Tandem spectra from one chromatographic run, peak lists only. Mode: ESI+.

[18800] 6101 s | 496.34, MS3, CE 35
184.115,85 / 478.560,100

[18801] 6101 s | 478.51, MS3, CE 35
162.798,4 / 233.646,6 / 239.347,3 / 419.319,100

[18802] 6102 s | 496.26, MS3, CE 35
184.087,64 / 257.360,5 / 478.375,100

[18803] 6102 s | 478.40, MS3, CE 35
163.056,14 / 283.319,11 / 295.554,8 / 419.263,100 / 420.336,11

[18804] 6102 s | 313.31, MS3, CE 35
94.990,69 / 96.984,15 / 110.999,12 / 123.045,23 / 136.852,21 / 149.230,23 / 158.818,10 / 164.995,16 / 201.046,24 / 226.388,26 / 237.313,17 / 239.076,57 / 257.236,100 / 295.345,17

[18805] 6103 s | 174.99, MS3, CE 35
74.957,85 / 100.853,75 / 156.952,100

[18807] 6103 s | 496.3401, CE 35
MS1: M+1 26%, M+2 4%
183.978,90 / 478.357,100

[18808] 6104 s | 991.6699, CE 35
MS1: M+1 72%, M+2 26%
308.015,2 / 478.434,28 / 496.294,100 / 510.477,7 / 615.307,2 / 631.798,1 / 679.219,20 / 775.352,3 / 932.279,4 / 932.919,2 / 957.476,1 / 973.194,1

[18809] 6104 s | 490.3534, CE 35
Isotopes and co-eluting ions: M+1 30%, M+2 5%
315.298,37 / 333.159,14 / 458.973,100

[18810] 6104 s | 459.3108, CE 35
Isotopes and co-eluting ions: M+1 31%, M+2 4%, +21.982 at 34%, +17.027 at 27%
179.187,3 / 189.041,3 / 276.300,4 / 315.311,100 / 322.377,3 / 333.183,25 / 348.431,3 / 353.336,3 / 412.356,3 / 423.247,3 / 427.378,6 / 440.097,5 / 441.252,16 / 442.440,4

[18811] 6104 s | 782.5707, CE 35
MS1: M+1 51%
243.207,48 / 420.874,59 / 433.439,33 / 451.427,44 / 483.414,92 / 494.357,96 / 496.352,63 / 508.453,30 / 572.565,49 / 577.999,45 / 583.805,67 / 665.302,34 / 763.899,45 / 764.718,100

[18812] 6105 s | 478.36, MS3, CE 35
162.850,4 / 181.083,2 / 283.328,4 / 419.284,100

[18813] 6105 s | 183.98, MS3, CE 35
60.016,5 / 70.821,4 / 85.969,100 / 124.898,41 / 166.061,13

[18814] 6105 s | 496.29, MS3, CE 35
184.133,68 / 478.520,100

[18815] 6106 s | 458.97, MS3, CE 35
144.140,12 / 181.930,5 / 315.269,100 / 333.341,17

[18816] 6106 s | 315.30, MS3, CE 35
143.093,28 / 146.917,40 / 149.050,30 / 157.053,56 / 171.015,35 / 173.084,55 / 185.027,66 / 189.051,34 / 191.142,99 / 199.211,100 / 201.339,26 / 231.258,45 / 245.166,69 / 279.544,28

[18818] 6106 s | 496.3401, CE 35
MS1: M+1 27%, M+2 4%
184.005,85 / 478.400,100

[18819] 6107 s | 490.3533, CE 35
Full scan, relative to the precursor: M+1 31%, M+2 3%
315.211,36 / 333.234,18 / 458.979,100

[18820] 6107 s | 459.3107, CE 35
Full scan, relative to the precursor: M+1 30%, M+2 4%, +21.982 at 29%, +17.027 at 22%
183.030,2 / 191.035,4 / 239.039,2 / 245.175,2 / 315.256,100 / 333.250,42 / 371.268,2 / 395.319,3 / 403.457,2 / 410.338,2 / 413.420,2 / 427.438,2 / 440.433,4 / 441.474,10

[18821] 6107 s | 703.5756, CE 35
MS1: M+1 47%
337.231,6 / 363.221,63 / 364.248,7 / 421.278,9 / 450.475,6 / 535.509,7 / 559.746,11 / 563.434,14 / 587.457,16 / 615.674,28 / 629.428,6 / 685.502,100 / 686.537,51 / 703.567,7

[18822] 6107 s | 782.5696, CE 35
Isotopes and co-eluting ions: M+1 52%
262.163,32 / 277.348,52 / 364.211,37 / 417.161,66 / 470.387,42 / 477.768,41 / 526.840,100 / 588.943,43 / 609.985,75 / 631.659,48 / 665.074,41 / 689.754,42 / 732.604,35 / 746.080,43

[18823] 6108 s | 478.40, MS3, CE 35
163.063,3 / 180.987,3 / 239.064,2 / 283.267,5 / 295.361,1 / 419.347,100

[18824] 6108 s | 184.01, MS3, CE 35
59.945,10 / 85.995,100 / 104.183,4 / 124.917,38 / 166.078,8

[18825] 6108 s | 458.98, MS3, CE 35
257.205,4 / 315.227,100 / 326.040,6 / 333.157,47 / 403.340,10

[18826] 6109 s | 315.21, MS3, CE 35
131.005,18 / 144.982,21 / 149.197,22 / 157.111,27 / 170.936,51 / 185.102,48 / 191.147,30 / 199.125,100 / 201.003,17 / 209.244,24 / 213.330,20 / 219.145,30 / 227.092,44 / 245.077,33

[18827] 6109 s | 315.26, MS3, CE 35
119.062,34 / 145.002,25 / 156.930,52 / 171.065,34 / 185.287,23 / 189.101,100 / 227.332,20 / 231.459,15 / 255.153,31 / 269.065,24 / 273.144,73

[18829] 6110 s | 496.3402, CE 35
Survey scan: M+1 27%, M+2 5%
183.988,78 / 478.411,100

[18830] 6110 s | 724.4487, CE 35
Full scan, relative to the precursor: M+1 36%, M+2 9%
521.340,1 / 671.365,37 / 689.250,100 / 705.643,2

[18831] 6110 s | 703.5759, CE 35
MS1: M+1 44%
335.139,8 / 391.293,11 / 446.896,9 / 463.509,13 / 507.497,9 / 549.625,7 / 560.343,13 / 563.393,35 / 564.480,9 / 575.490,23 / 615.507,20 / 685.509,100 / 686.537,73 / 687.720,14

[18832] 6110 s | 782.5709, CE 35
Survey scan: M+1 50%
262.080,79 / 263.235,89 / 313.181,51 / 469.240,52 / 473.315,68 / 478.541,77 / 528.700,76 / 534.462,100 / 535.617,76 / 599.790,75 / 636.962,72 / 638.484,60 / 692.895,68 / 764.732,87

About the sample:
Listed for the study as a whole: food metagenome, blank sample
MS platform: LTQ-FT (Thermo Fisher Scientific)
This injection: organism: food metagenome; food: Bread
Dataset: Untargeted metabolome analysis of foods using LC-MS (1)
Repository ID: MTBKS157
